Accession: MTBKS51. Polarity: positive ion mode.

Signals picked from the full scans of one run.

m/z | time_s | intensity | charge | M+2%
130.968 | 8 | 7.3e1 | - | -
117.936 | 12 | 4.3e1 | - | -
186.958 | 20 | 4.3e1 | - | -
145.933 | 22 | 3.7e1 | - | -
118.945 | 23 | 3.5e1 | - | -
158.005 | 26 | 6.3e1 | - | -
145.931 | 29 | 3.9e1 | - | -
143.962 | 31 | 4.6e1 | - | -
142.960 | 31 | 3.2e1 | - | -
158.963 | 33 | 1.2e2 | - | -
135.947 | 34 | 3.2e1 | 1 | -
118.943 | 36 | 3.4e1 | - | -
130.009 | 37 | 3.6e1 | - | -
112.114 | 41 | 3.8e1 | - | -
129.139 | 42 | 4.6e1 | - | -
123.042 | 43 | 7.0e1 | - | -
201.975 | 43 | 6.9e1 | - | -
384.930 | 43 | 6.8e1 | - | -
105.967 | 43 | 5.0e1 | - | -
415.871 | 43 | 4.5e1 | - | -
255.944 | 43 | 4.2e1 | - | -
224.991 | 43 | 1.2e2 | - | -
125.988 | 43 | 1.1e2 | - | -
265.934 | 43 | 9.3e1 | - | -
202.973 | 43 | 9.1e1 | - | -
222.909 | 43 | 9.1e1 | - | -
184.964 | 43 | 7.6e1 | - | -
100.026 | 43 | 6.5e1 | - | -
183.966 | 43 | 6.4e1 | - | -
153.951 | 43 | 6.4e1 | - | -
413.884 | 43 | 5.6e1 | - | -
105.004 | 43 | 5.0e1 | - | -
308.893 | 43 | 4.7e1 | - | -
524.909 | 43 | 4.7e1 | - | -
238.885 | 43 | 4.6e1 | - | -
296.945 | 43 | 4.4e1 | - | -
540.879 | 43 | 3.9e1 | - | -
107.961 | 43 | 3.9e1 | - | -
110.269 | 43 | 3.7e1 | - | -
526.910 | 43 | 3.6e1 | - | -
640.887 | 44 | 7.8e1 | - | -
151.953 | 44 | 7.6e1 | - | -
224.909 | 44 | 6.5e1 | - | -
214.914 | 44 | 6.4e1 | 1 | -
267.931 | 44 | 6.3e1 | - | -
240.917 | 44 | 7.4e1 | - | -
274.875 | 47 | 6.9e1 | - | -
1134.453 | 48 | 1.1e2 | - | -
954.536 | 48 | 1.1e2 | - | -
1214.419 | 48 | 9.5e1 | - | -
868.571 | 48 | 9.4e1 | - | -
462.772 | 48 | 8.6e1 | - | -
1120.442 | 48 | 8.5e1 | - | -
1131.454 | 48 | 8.1e1 | - | -
133.062 | 50 | 7.8e1 | - | -
209.962 | 50 | 5.3e1 | - | -
104.359 | 51 | 1.0e2 | - | -
104.403 | 51 | 5.0e1 | - | -
102.055 | 52 | 1.2e2 | - | -
120.067 | 52 | 4.7e1 | - | -
252.017 | 52 | 3.2e1 | - | -
249.045 | 52 | 4.6e1 | - | -
565.219 | 53 | 6.1e1 | - | -
203.150 | 55 | 8.4e1 | - | -
228.051 | 55 | 3.4e1 | - | -
427.098 | 55 | 1.1e2 | - | -
475.173 | 55 | 6.0e1 | - | -
462.191 | 55 | 5.5e1 | - | -
489.195 | 56 | 1.1e2 | - | -
886.255 | 56 | 1.0e2 | - | -
522.202 | 56 | 7.3e1 | - | -
157.018 | 56 | 5.6e1 | - | -
109.030 | 56 | 4.1e1 | - | -
418.160 | 56 | 3.6e1 | - | -
182.033 | 56 | 1.2e2 | - | -
337.094 | 56 | 1.1e2 | - | -
360.152 | 56 | 1.1e2 | - | -
837.140 | 56 | 1.1e2 | 1 | -
476.167 | 56 | 1.1e2 | - | -
238.038 | 56 | 9.6e1 | - | -
189.042 | 56 | 8.1e1 | - | -
115.040 | 56 | 7.4e1 | - | -
264.025 | 56 | 6.9e1 | - | -
1163.275 | 56 | 6.6e1 | - | -
385.087 | 56 | 5.6e1 | - | -
351.075 | 56 | 4.9e1 | - | -
143.037 | 56 | 4.4e1 | - | -
900.203 | 56 | 4.3e1 | - | -
141.021 | 56 | 4.0e1 | - | -
174.039 | 56 | 3.8e1 | - | -
739.168 | 57 | 1.2e2 | - | -
365.104 | 57 | 1.1e2 | - | -
738.152 | 57 | 8.8e1 | - | -
377.051 | 57 | 8.0e1 | - | -
249.039 | 57 | 5.1e1 | - | -
836.131 | 57 | 5.0e1 | - | -
304.153 | 57 | 4.5e1 | - | -
134.047 | 57 | 3.7e1 | - | -
542.072 | 57 | 3.3e1 | - | -
495.019 | 57 | 8.3e1 | - | -
129.020 | 57 | 4.1e1 | - | -
531.070 | 57 | 3.4e1 | - | -
1021.187 | 57 | 3.2e1 | - | -
219.030 | 58 | 3.5e1 | - | -
131.093 | 58 | 4.6e1 | - | -
247.045 | 59 | 4.0e1 | - | -
405.015 | 59 | 3.4e1 | - | -
460.204 | 59 | 7.5e1 | - | -
230.993 | 61 | 8.5e1 | - | -
778.081 | 61 | 3.2e1 | - | -
145.050 | 62 | 3.5e1 | - | -
756.088 | 64 | 6.5e1 | - | -
261.028 | 64 | 3.4e1 | - | -
175.026 | 65 | 3.2e1 | - | -
113.966 | 66 | 5.1e1 | - | -
320.038 | 66 | 3.6e1 | - | -
398.001 | 66 | 4.3e1 | - | -
435.956 | 67 | 1.0e2 | 1 | -
334.994 | 68 | 3.6e1 | - | -
543.131 | 69 | 8.9e1 | - | -
277.026 | 69 | 5.3e1 | - | -
437.954 | 69 | 4.2e1 | - | -
594.023 | 69 | 3.3e1 | - | -
397.997 | 70 | 5.2e1 | - | -
622.019 | 70 | 3.9e1 | - | -
620.009 | 71 | 7.2e1 | - | -
179.048 | 71 | 5.5e1 | - | -
287.975 | 71 | 3.4e1 | - | -
158.005 | 71 | 3.2e1 | - | -
693.044 | 72 | 6.3e1 | 1 | -
141.960 | 73 | 9.2e1 | - | -
622.023 | 73 | 3.5e1 | - | -
435.960 | 74 | 7.9e1 | - | -
335.002 | 74 | 4.5e1 | - | -
233.058 | 74 | 3.7e1 | - | -
693.034 | 74 | 5.1e1 | - | -
639.131 | 75 | 4.7e1 | - | -
576.018 | 76 | 3.2e1 | - | -
344.088 | 77 | 7.3e1 | - | -
397.994 | 77 | 5.1e1 | - | -
104.107 | 77 | 3.3e1 | - | -
182.031 | 77 | 7.8e1 | - | -
356.156 | 78 | 5.0e1 | - | -
157.015 | 78 | 3.4e1 | - | -
189.041 | 78 | 3.3e1 | - | -
277.033 | 79 | 8.2e1 | - | -
652.036 | 79 | 5.0e1 | - | -
281.084 | 79 | 4.3e1 | - | -
320.043 | 80 | 6.1e1 | - | -
576.011 | 80 | 4.9e1 | - | -
757.050 | 80 | 3.7e1 | - | -
667.128 | 80 | 3.6e1 | - | -
693.043 | 80 | 8.7e1 | - | -
677.078 | 80 | 8.6e1 | - | -
694.057 | 80 | 3.2e1 | - | -
281.088 | 81 | 4.7e1 | - | -
1052.081 | 81 | 4.7e1 | - | -
412.953 | 81 | 3.3e1 | - | -
120.030 | 81 | 3.3e1 | - | -
320.038 | 82 | 6.1e1 | 1 | -
304.047 | 83 | 7.9e1 | - | -
415.955 | 83 | 4.5e1 | - | -
338.101 | 84 | 4.3e1 | - | -
263.013 | 84 | 3.6e1 | - | -
335.008 | 84 | 4.7e1 | - | -
415.964 | 84 | 4.6e1 | - | -
707.095 | 85 | 4.0e1 | - | -
482.111 | 86 | 9.6e1 | - | -
277.035 | 86 | 5.1e1 | - | -
1081.077 | 86 | 4.1e1 | - | -
816.181 | 87 | 3.6e1 | - | -
104.054 | 87 | 3.4e1 | - | -
233.060 | 87 | 1.1e2 | 1 | -
133.034 | 87 | 7.7e1 | - | -
721.050 | 88 | 5.5e1 | - | -
308.519 | 88 | 4.0e1 | - | -
175.119 | 88 | 3.7e1 | - | -
162.023 | 88 | 9.9e1 | - | -
1080.090 | 88 | 8.2e1 | - | -
340.080 | 88 | 8.1e1 | - | -
251.069 | 88 | 6.8e1 | - | -
158.963 | 88 | 4.9e1 | - | -
1079.085 | 89 | 6.4e1 | - | -
1082.104 | 89 | 4.5e1 | - | -
128.952 | 89 | 3.2e1 | - | -
667.131 | 90 | 7.8e1 | - | -
428.039 | 90 | 4.5e1 | - | -
707.086 | 90 | 4.3e1 | - | -
413.965 | 91 | 8.2e1 | - | -
335.006 | 91 | 4.3e1 | - | -
663.087 | 91 | 7.8e1 | - | -
1053.081 | 92 | 5.5e1 | - | -
810.950 | 92 | 3.5e1 | - | -
1022.114 | 92 | 4.1e1 | - | -
304.045 | 93 | 7.9e1 | - | -
302.069 | 93 | 4.7e1 | - | -
450.022 | 94 | 4.9e1 | - | -
398.000 | 94 | 8.9e1 | - | -
1411.123 | 94 | 5.0e1 | - | -
145.051 | 94 | 4.8e1 | - | -
